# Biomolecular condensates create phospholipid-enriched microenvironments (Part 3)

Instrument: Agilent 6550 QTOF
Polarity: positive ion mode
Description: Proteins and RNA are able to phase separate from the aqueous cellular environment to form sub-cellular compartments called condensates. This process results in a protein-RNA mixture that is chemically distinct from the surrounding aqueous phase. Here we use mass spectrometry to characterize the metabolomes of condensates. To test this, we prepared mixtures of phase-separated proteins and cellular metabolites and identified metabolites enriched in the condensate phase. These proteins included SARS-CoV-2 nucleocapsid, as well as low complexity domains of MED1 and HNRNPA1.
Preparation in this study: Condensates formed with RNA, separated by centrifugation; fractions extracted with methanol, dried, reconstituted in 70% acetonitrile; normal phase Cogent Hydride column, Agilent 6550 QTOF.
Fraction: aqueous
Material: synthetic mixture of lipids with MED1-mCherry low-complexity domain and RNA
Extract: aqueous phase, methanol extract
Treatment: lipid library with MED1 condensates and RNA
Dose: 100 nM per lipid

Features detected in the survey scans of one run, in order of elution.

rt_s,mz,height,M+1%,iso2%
1055,181.123,2.4e3,-,-
1055,322.294,2.3e3,-,-
1056,323.007,1.8e3,-,-
1057,507.943,9.4e3,-,-
1057,471.976,2.9e3,-,-
1057,286.239,2.6e3,-,-
1057,211.170,2.0e3,-,-
1058,263.198,6.1e3,-,-
1058,278.145,3.6e3,-,-
1058,314.238,3.3e3,-,-
1058,373.267,2.8e3,-,-
1058,382.242,2.2e3,-,-
1058,195.066,2.2e3,-,-
1058,387.252,1.9e3,-,-
1059,159.000,8.2e3,-,-
1059,302.019,5.7e3,-,-
1059,375.215,4.2e3,-,-
1059,318.915,3.0e3,-,-
1059,141.065,2.8e3,-,-
1059,220.934,2.7e3,-,-
1059,336.078,2.5e3,-,-
1059,202.990,2.3e3,-,-
1059,243.164,2.3e3,-,-
1059,246.172,2.1e3,-,-
1059,493.039,2.1e3,-,-
1060,271.003,2.8e3,-,-
1060,292.273,2.3e3,-,-
1060,199.096,2.0e3,-,-
1061,332.184,1.3e4,-,-
1061,265.141,5.2e3,-,-
1061,387.978,3.5e3,-,-
1061,287.236,3.3e3,-,-
1061,401.209,2.4e3,-,-
1061,371.191,2.2e3,-,-
1062,244.933,1.1e4,-,-
1062,397.160,9.0e3,-,-
1062,106.996,2.4e3,-,-
1062,749.014,1.9e3,-,-
1062,212.174,1.9e3,-,-
1063,133.097,2.0e4,-,-
1063,270.002,1.2e4,-,-
1063,366.999,4.4e3,-,-
1063,271.199,3.6e3,-,-
1063,292.194,2.5e3,-,-
1064,284.993,9.2e3,-,-
1064,257.177,4.7e3,-,-
1064,288.158,4.1e3,-,-
1064,197.119,2.1e3,-,-
1065,381.026,3.9e4,-,-
1065,395.042,1.2e4,-,-
1065,429.186,5.9e3,-,-
1065,341.019,2.5e3,-,-
1065,208.134,1.8e3,-,-
1066,351.002,2.0e4,-,-
1066,718.082,3.4e3,-,-
1067,226.988,1.2e4,-,-
1067,241.004,1.2e4,-,-
1067,299.224,8.3e3,-,-
1067,222.962,2.8e3,-,-
1067,411.358,2.5e3,-,-
1067,181.085,2.4e3,-,-
1067,353.081,2.2e3,-,-
1067,254.146,2.1e3,-,-
1068,128.953,7.5e3,-,-
1068,393.297,4.0e3,-,-
1068,239.090,2.8e3,-,-
1068,280.207,2.6e3,-,-
1068,201.113,2.3e3,-,-
1068,427.355,1.8e3,-,-
1069,122.096,6.7e3,-,-
1069,374.063,5.8e3,-,-
1069,501.006,4.2e3,-,-
1069,289.249,4.2e3,-,-
1069,231.137,2.2e3,-,-
1069,515.008,2.1e3,-,-
1070,343.224,6.9e3,-,-
1070,463.029,4.1e3,-,-
1070,361.198,3.0e3,-,-
1070,275.198,2.6e3,-,-
1070,241.143,2.5e3,-,-
1070,352.006,2.5e3,-,-
1070,198.983,2.4e3,-,-
1071,76.997,1.2e4,-,-
1071,479.024,6.6e3,-,-
1071,303.156,4.2e3,-,-
1071,144.985,4.1e3,-,-
1071,193.122,2.7e3,-,-
1071,243.164,2.1e3,-,-
1071,254.982,2.1e3,-,-
1071,401.213,2.1e3,-,-
1072,356.153,4.3e3,-,-
1072,300.939,3.7e3,-,-
1072,287.231,3.6e3,-,-
1072,474.268,3.1e3,-,-
1072,371.196,3.0e3,-,-
1072,181.122,2.5e3,-,-
1072,341.020,2.2e3,-,-
1072,398.164,2.1e3,-,-
1073,425.289,1.6e4,-,-
1073,711.408,4.1e3,-,-
1073,339.155,3.5e3,-,-
1073,300.223,2.9e3,-,-
1073,300.253,2.2e3,-,-
1073,463.168,2.2e3,-,-
1073,319.152,2.0e3,-,-
1074,338.065,2.4e4,-,-
1074,177.014,2.0e4,-,-
1074,381.165,1.4e4,-,-
1074,240.918,5.4e3,-,-
1074,437.152,5.3e3,-,-
1074,341.273,5.2e3,-,-
1074,313.064,4.2e3,-,-
1074,278.263,2.8e3,-,-
1074,336.077,2.3e3,-,-
1074,366.096,2.2e3,-,-
1074,762.045,2.1e3,-,-
1074,357.234,2.0e3,-,-
1075,62.981,5.5e3,-,-
1075,477.045,4.5e3,-,-
1075,323.218,4.3e3,-,-
1075,367.258,3.7e3,-,-
1075,319.224,3.6e3,-,-
1075,219.104,3.2e3,-,-
1075,123.080,2.7e3,-,-
1075,227.128,2.7e3,-,-
1075,218.139,2.4e3,-,-
1075,449.000,2.4e3,-,-
1075,387.286,2.3e3,-,-
1075,289.213,2.3e3,-,-
1075,775.060,2.2e3,-,-
1076,403.008,1.3e4,-,-
1076,485.011,4.2e3,-,-
1076,259.199,4.2e3,-,-
1076,321.165,3.5e3,-,-
1076,275.165,3.0e3,-,-
1076,331.260,2.4e3,-,-
1076,355.324,2.3e3,-,-
1076,420.245,2.2e3,-,-
1076,399.352,2.0e3,-,-
1077,301.142,3.6e4,21,-
1077,140.959,1.4e4,-,-
1077,289.141,9.6e3,33,-
1077,365.262,3.6e3,-,-
1077,219.936,3.3e3,-,-
1077,285.134,2.6e3,-,-
1077,323.006,2.2e3,-,-
1077,162.941,2.0e3,-,-
1078,218.937,2.3e4,-,-
1078,695.098,1.6e4,-,-
1078,313.236,1.3e4,-,-
1078,187.999,1.0e4,-,-
1078,140.068,6.5e3,-,-
1078,433.004,6.2e3,-,-
1078,281.137,6.0e3,-,-
1078,167.079,5.3e3,-,-
1078,740.062,3.2e3,-,-
1078,276.164,2.4e3,-,-
1078,404.922,2.4e3,-,-
1078,382.886,2.4e3,-,-
1078,308.187,2.3e3,-,-
1078,137.096,1.9e3,-,-
1078,81.030,1.2e4,-,-
1078,299.222,8.4e3,-,-
1078,369.168,7.9e3,-,-
1078,296.207,4.4e3,-,-
1078,257.115,3.3e3,-,-
1078,344.225,2.5e3,-,-
1078,250.184,2.4e3,-,-
1080,717.080,1.2e4,-,-
1080,296.211,5.0e3,-,-
1080,457.042,4.7e3,-,-
1080,229.179,3.7e3,-,-
1080,382.169,3.5e3,-,-
1080,455.063,3.5e3,-,-
1080,341.241,3.3e3,-,-
1080,576.973,3.3e3,-,-
1080,195.066,3.0e3,-,-
1080,322.294,2.6e3,-,-
1080,260.162,2.5e3,-,-
1080,175.111,2.3e3,-,-
1080,261.183,2.2e3,-,-
1080,398.165,2.0e3,-,-
1080,382.027,5.9e3,-,-
1080,387.075,5.5e3,-,-
1080,783.026,4.5e3,-,-
1080,709.114,4.4e3,-,-
1080,217.105,4.2e3,-,-
1080,273.179,4.2e3,-,-
1080,289.105,3.8e3,-,-
1080,167.106,3.4e3,-,-
1080,598.955,2.8e3,-,-
1080,129.101,2.7e3,-,-
1080,207.174,2.7e3,-,-
1080,382.241,2.6e3,-,-
1080,280.248,2.6e3,-,-
1082,355.150,1.7e4,-,-
1082,761.044,6.1e3,-,-
1082,301.213,5.6e3,-,-
1082,184.968,5.4e3,-,-
1082,261.145,4.5e3,-,-
